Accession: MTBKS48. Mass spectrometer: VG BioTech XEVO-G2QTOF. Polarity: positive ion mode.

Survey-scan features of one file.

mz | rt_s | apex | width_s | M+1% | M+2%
176.091 | 117 | 4.4e2 | 2 | - | -
154.990 | 117 | 3.0e2 | 2 | - | -
170.044 | 117 | 4.0e2 | 3 | - | -
269.110 | 117 | 3.3e2 | 2 | - | -
113.964 | 118 | 3.1e2 | 1 | - | -
170.048 | 118 | 3.0e2 | 2 | - | -
186.957 | 118 | 5.2e2 | 2 | - | -
141.959 | 118 | 3.7e2 | 2 | - | -
137.065 | 119 | 3.2e2 | 1 | - | -
286.092 | 119 | 4.6e2 | 1 | - | -
182.986 | 119 | 4.6e2 | 2 | - | -
241.154 | 120 | 6.9e2 | 3 | - | -
147.049 | 120 | 3.1e2 | 2 | - | -
241.162 | 120 | 3.5e2 | 2 | - | -
241.150 | 120 | 4.4e2 | 2 | - | -
130.966 | 120 | 3.9e2 | 3 | - | -
286.095 | 120 | 3.3e2 | 1 | - | -
142.068 | 121 | 4.9e2 | 2 | 19 | -
137.068 | 121 | 4.6e2 | 1 | - | -
160.079 | 121 | 8.2e2 | 2 | - | -
137.063 | 121 | 5.8e2 | 0 | - | -
241.159 | 122 | 6.2e2 | 1 | - | -
154.049 | 122 | 3.0e2 | 4 | - | -
425.028 | 122 | 3.5e2 | 2 | - | -
128.951 | 122 | 5.0e2 | 1 | - | -
182.984 | 123 | 5.5e2 | 1 | - | -
176.038 | 123 | 5.1e2 | 3 | - | -
130.967 | 124 | 6.2e2 | 1 | - | -
229.156 | 124 | 4.1e2 | 1 | - | -
195.073 | 124 | 4.1e2 | 1 | - | -
140.035 | 124 | 3.7e2 | 1 | - | -
141.958 | 124 | 4.9e2 | 5 | - | -
154.990 | 124 | 3.2e2 | 1 | - | -
169.978 | 125 | 3.7e2 | 3 | - | -
113.963 | 125 | 3.5e2 | 1 | - | -
110.020 | 125 | 3.0e2 | 1 | - | -
342.142 | 125 | 4.7e2 | 1 | - | -
141.962 | 125 | 3.7e2 | 1 | - | -
182.986 | 125 | 6.6e2 | 3 | - | -
229.156 | 125 | 5.0e2 | 2 | - | -
195.069 | 127 | 7.6e2 | 3 | - | -
175.085 | 127 | 4.7e2 | 2 | - | -
286.093 | 127 | 5.1e2 | 1 | - | -
221.090 | 127 | 4.2e2 | 1 | - | -
178.053 | 128 | 3.0e2 | 1 | - | -
203.082 | 128 | 7.1e2 | 1 | - | -
286.096 | 128 | 5.3e2 | 0 | - | -
253.130 | 128 | 2.9e2 | 1 | - | -
319.044 | 128 | 5.4e2 | 1 | - | -
229.103 | 128 | 3.0e2 | 1 | - | -
203.082 | 129 | 4.7e2 | 1 | - | -
325.114 | 129 | 3.1e2 | 1 | - | -
163.060 | 129 | 5.5e2 | 2 | - | -
233.985 | 129 | 7.8e2 | 2 | - | -
85.029 | 129 | 4.8e2 | 1 | - | -
582.173 | 129 | 4.1e2 | 1 | 49 | -
97.030 | 129 | 4.0e2 | 1 | - | -
287.111 | 129 | 3.1e2 | 1 | - | -
146.046 | 129 | 3.1e2 | 1 | - | -
319.051 | 130 | 8.0e2 | 1 | - | -
318.040 | 130 | 6.9e2 | 2 | - | -
582.157 | 130 | 6.3e2 | 1 | 29 | -
303.083 | 130 | 3.7e2 | 2 | - | -
319.046 | 130 | 8.1e2 | 2 | - | -
325.113 | 130 | 4.0e2 | 1 | - | -
229.105 | 130 | 8.3e2 | 2 | - | -
171.993 | 131 | 3.0e2 | 1 | - | -
319.055 | 131 | 3.1e2 | 2 | - | -
178.123 | 131 | 6.4e2 | 0 | - | -
307.094 | 132 | 4.1e2 | 1 | - | -
233.982 | 132 | 3.4e2 | 1 | - | -
182.985 | 132 | 5.6e2 | 3 | - | -
112.076 | 132 | 3.0e2 | 2 | - | -
271.079 | 133 | 5.1e2 | 1 | - | -
181.066 | 133 | 5.4e2 | 1 | - | -
169.978 | 133 | 4.9e2 | 2 | - | -
271.074 | 133 | 8.0e2 | 1 | - | -
154.993 | 133 | 3.0e2 | 1 | - | -
306.097 | 133 | 4.6e2 | 1 | - | -
181.061 | 133 | 3.9e2 | 1 | - | -
128.950 | 133 | 5.5e2 | 2 | - | -
286.137 | 133 | 6.6e2 | 1 | - | -
169.974 | 134 | 3.8e2 | 1 | - | -
141.961 | 134 | 3.4e2 | 1 | - | -
111.020 | 134 | 3.4e2 | 1 | - | -
130.966 | 134 | 5.8e2 | 3 | - | -
210.049 | 134 | 5.5e2 | 1 | - | -
181.067 | 134 | 7.2e2 | 2 | - | -
141.958 | 134 | 6.7e2 | 1 | - | -
130.971 | 134 | 4.0e2 | 1 | - | -
182.985 | 134 | 3.6e2 | 2 | - | -
154.990 | 134 | 3.5e2 | 5 | - | -
163.039 | 135 | 3.4e2 | 1 | - | -
168.041 | 135 | 3.0e2 | 3 | - | -
208.060 | 135 | 4.5e2 | 2 | - | -
191.034 | 135 | 6.3e2 | 3 | - | -
192.066 | 135 | 7.0e2 | 2 | 13 | -
186.952 | 135 | 6.5e2 | 1 | - | -
181.071 | 135 | 4.3e2 | 2 | - | -
279.092 | 136 | 3.2e2 | 1 | - | -
